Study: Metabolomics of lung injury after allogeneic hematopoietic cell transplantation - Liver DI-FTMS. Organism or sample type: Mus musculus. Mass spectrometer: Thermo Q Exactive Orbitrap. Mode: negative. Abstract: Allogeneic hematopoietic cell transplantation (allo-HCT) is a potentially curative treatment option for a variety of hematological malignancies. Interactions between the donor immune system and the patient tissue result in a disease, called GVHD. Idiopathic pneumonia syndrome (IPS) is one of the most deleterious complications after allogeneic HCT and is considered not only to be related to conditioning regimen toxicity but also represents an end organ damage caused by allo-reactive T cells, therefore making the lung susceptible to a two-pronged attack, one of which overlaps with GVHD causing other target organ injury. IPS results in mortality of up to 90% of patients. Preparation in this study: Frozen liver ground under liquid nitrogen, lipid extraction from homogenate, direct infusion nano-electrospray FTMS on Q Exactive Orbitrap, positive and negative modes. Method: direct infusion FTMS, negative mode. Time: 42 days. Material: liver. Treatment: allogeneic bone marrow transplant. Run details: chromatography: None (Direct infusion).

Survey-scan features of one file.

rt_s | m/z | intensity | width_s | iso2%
58 | 202.079 | 5.5e6 | 22 | -
64 | 305.216 | 8.3e4 | 59 | -
74 | 1539.800 | 8.6e4 | 129 | -
74 | 828.591 | 8.3e4 | 113 | -
74 | 1376.733 | 6.7e4 | 59 | -
80 | 1354.708 | 7.1e4 | 38 | -
80 | 1424.808 | 5.8e4 | 38 | -
85 | 747.540 | 6.0e4 | 54 | -
91 | 1439.806 | 1.6e5 | 54 | -
96 | 173.442 | 8.5e4 | 43 | -
107 | 827.585 | 9.3e4 | 65 | -
107 | 939.722 | 8.9e4 | 48 | -
107 | 1576.721 | 7.3e4 | 162 | -
112 | 920.849 | 1.0e5 | 318 | -
123 | 1500.708 | 6.8e4 | 81 | -
128 | 855.583 | 7.4e4 | 59 | -
128 | 743.535 | 6.9e4 | 59 | -
128 | 796.524 | 6.8e4 | 27 | -
134 | 1553.805 | 1.1e5 | 436 | -
134 | 851.587 | 8.9e4 | 86 | -
134 | 1039.832 | 7.4e4 | 75 | -
134 | 1488.689 | 7.3e4 | 156 | -
134 | 1434.716 | 6.9e4 | 43 | -
139 | 766.523 | 3.9e5 | 442 | -
139 | 907.777 | 1.4e5 | 86 | -
139 | 939.722 | 1.1e5 | 43 | -
139 | 987.844 | 7.9e4 | 140 | -
144 | 823.574 | 3.2e5 | 59 | -
144 | 1519.803 | 1.5e5 | 409 | -
144 | 1353.817 | 1.4e5 | 409 | -
144 | 923.712 | 1.3e5 | 108 | -
144 | 872.576 | 9.7e4 | 65 | -
144 | 802.517 | 6.9e4 | 81 | -
144 | 942.730 | 5.9e4 | 65 | -
150 | 1552.801 | 3.9e5 | 409 | -
150 | 1186.828 | 3.5e5 | 409 | -
150 | 1584.791 | 3.1e5 | 420 | -
150 | 868.564 | 3.0e5 | 75 | -
150 | 1219.821 | 8.8e4 | 286 | -
150 | 1442.725 | 7.2e4 | 199 | -
